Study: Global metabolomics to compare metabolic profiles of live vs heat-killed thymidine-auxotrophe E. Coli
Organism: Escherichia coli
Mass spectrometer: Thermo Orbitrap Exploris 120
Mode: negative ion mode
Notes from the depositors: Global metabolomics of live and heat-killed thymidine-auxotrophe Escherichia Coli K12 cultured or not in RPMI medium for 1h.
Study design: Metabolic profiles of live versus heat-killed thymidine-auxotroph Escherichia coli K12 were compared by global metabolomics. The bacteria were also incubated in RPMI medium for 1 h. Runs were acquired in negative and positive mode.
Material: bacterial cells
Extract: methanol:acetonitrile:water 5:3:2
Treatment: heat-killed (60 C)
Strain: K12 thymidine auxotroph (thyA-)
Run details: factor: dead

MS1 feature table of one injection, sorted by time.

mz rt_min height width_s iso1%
127.001 4.71 3.7e5 5 -
66.010 4.71 1.7e5 2 -
89.024 4.72 1.5e5 2 -
141.017 4.72 5.7e5 2 -
126.965 4.72 5.6e5 2 -
136.892 4.72 3.5e5 4 -
94.981 4.72 1.5e5 9 -
103.040 4.73 1.8e5 4 -
118.016 4.73 7.3e4 40 -
159.894 4.73 4.1e5 3 -
80.002 4.74 1.1e5 6 -
162.893 4.74 6.4e5 6 -
112.986 4.74 1.8e5 4 -
66.010 4.74 1.7e5 1 -
89.024 4.74 1.7e5 2 -
160.893 4.75 4.2e5 2 -
234.872 4.75 2.8e5 2 -
103.040 4.75 1.8e5 1 -
141.017 4.75 5.7e5 1 -
112.999 4.76 1.0e5 5 -
159.894 4.76 4.0e5 3 -
126.965 4.77 5.6e5 3 -
240.871 4.77 4.7e5 11 -
66.010 4.77 1.7e5 2 -
161.894 4.77 2.4e5 1 -
98.025 4.77 9.4e4 6 -
234.872 4.78 2.7e5 4 -
112.986 4.79 2.0e5 3 -
103.040 4.79 1.8e5 6 -
98.025 4.81 7.4e4 1 -
118.927 4.81 7.1e4 7 -
136.892 4.81 3.4e5 2 -
141.017 4.82 5.6e5 2 -
126.965 4.82 5.3e5 1 -
93.021 4.83 1.5e5 3 -
126.965 4.84 5.6e5 11 -
112.986 4.84 1.8e5 2 -
159.894 4.84 3.9e5 3 -
234.872 4.84 2.5e5 5 -
162.893 4.85 6.2e5 2 -
136.892 4.85 3.6e5 3 -
66.010 4.85 1.9e5 6 -
89.024 4.85 1.7e5 6 -
98.025 4.85 8.1e4 3 -
94.981 4.86 1.5e5 2 -
109.041 4.86 6.1e4 6 -
103.040 4.86 1.9e5 2 -
89.024 4.86 1.7e5 5 -
121.030 4.86 7.7e4 2 -
136.892 4.88 3.5e5 2 -
161.894 4.88 2.4e5 2 -
160.893 4.89 3.9e5 3 -
127.001 4.89 3.5e5 8 -
112.986 4.89 1.8e5 4 -
103.040 4.89 1.8e5 1 -
98.025 4.89 1.0e5 3 -
121.030 4.90 9.0e4 2 -
161.894 4.92 2.1e5 3 -
159.894 4.93 3.9e5 2 -
162.893 4.93 5.7e5 4 -
141.017 4.93 5.7e5 6 -
103.040 4.93 1.8e5 3 -
118.927 4.93 7.7e4 5 -
98.025 4.94 8.7e4 2 -
112.986 4.96 1.7e5 2 -
161.894 4.97 2.2e5 2 -
159.894 4.97 3.6e5 2 -
112.986 4.99 1.7e5 1 -
66.010 4.99 1.7e5 5 -
127.001 5.00 3.4e5 1 -
